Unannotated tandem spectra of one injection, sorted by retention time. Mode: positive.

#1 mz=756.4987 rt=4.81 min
+++, 33-100%: 309.279
++, 8-33%: 133.086, 184.072, 310.283, 751.994, 752.243, 752.491
+, 0-8%: 177.114, 265.250, 365.140, 371.226, 375.198, 415.251, 551.310, 696.216

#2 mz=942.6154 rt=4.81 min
+++, 33-100%: 309.280, 937.308, 942.627
++, 8-33%: 882.479, 925.774, 931.262, 936.958
+, 0-8%: 133.084, 175.098, 283.178, 283.265, 692.475, 860.537, 880.406, 882.451, 922.005, 936.911, 936.935

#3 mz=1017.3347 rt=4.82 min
+++, 33-100%: 1017.335
++, 8-33%: 309.278, 1011.650
+, 0-8%: 133.085, 177.112, 310.282, 335.297, 415.251, 419.227, 432.277, 463.244, 476.307, 1000.617, 1006.000, 1011.335, 1011.997

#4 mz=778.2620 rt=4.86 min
+++, 33-100%: 309.278, 778.262
++, 8-33%: 310.281, 773.754, 774.008, 774.263
+, 0-8%: 89.060, 133.086, 177.112, 184.071, 265.249, 415.249, 616.167, 769.497, 769.744

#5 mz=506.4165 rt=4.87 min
+++, 33-100%: 88.114, 506.415
++, 8-33%: 116.147, 426.342

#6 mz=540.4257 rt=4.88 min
+++, 33-100%: 540.426
+, 0-8%: 88.117, 100.108, 105.032, 133.077, 313.274, 420.104, 495.398, 505.445

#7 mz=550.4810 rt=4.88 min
+++, 33-100%: 88.113, 550.480
++, 8-33%: 490.257
+, 0-8%: 318.105, 463.264

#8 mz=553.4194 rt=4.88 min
+++, 33-100%: 553.419
++, 8-33%: 59.062, 493.249, 493.361
+, 0-8%: 88.114, 493.112

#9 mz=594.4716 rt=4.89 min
+++, 33-100%: 100.113, 184.073, 559.446, 576.441, 577.445
++, 8-33%: 102.130, 104.110, 132.142, 355.068, 371.105, 397.393, 445.102, 457.004, 457.027, 487.054, 495.365, 541.499, 592.567

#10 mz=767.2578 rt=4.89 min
+++, 33-100%: 309.279, 767.258
++, 8-33%: 133.087, 310.282, 762.744, 763.006, 763.242
+, 0-8%: 143.118, 177.111, 239.148, 308.295, 335.297, 362.282, 520.319, 608.378, 740.550, 758.991, 763.265

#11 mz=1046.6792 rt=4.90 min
+++, 33-100%: 1046.681
++, 8-33%: 309.278, 1041.011
+, 0-8%: 133.083, 283.173, 310.286, 311.276, 331.178, 459.283, 507.274, 922.803, 964.329, 1002.581, 1027.560, 1035.332, 1041.349, 1043.334, 1043.680

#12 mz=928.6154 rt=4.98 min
+++, 33-100%: 309.276, 928.609
++, 8-33%: 922.933
+, 0-8%: 133.085, 177.116, 259.166, 286.985, 327.200, 353.297, 371.218, 415.259, 696.527, 911.525, 911.574, 917.272, 917.600, 923.260, 923.289

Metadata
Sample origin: Rattus norvegicus
Study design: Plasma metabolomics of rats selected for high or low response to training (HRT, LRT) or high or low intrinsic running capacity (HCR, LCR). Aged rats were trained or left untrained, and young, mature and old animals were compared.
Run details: method: RP LC-QTOF; material: plasma
Dataset: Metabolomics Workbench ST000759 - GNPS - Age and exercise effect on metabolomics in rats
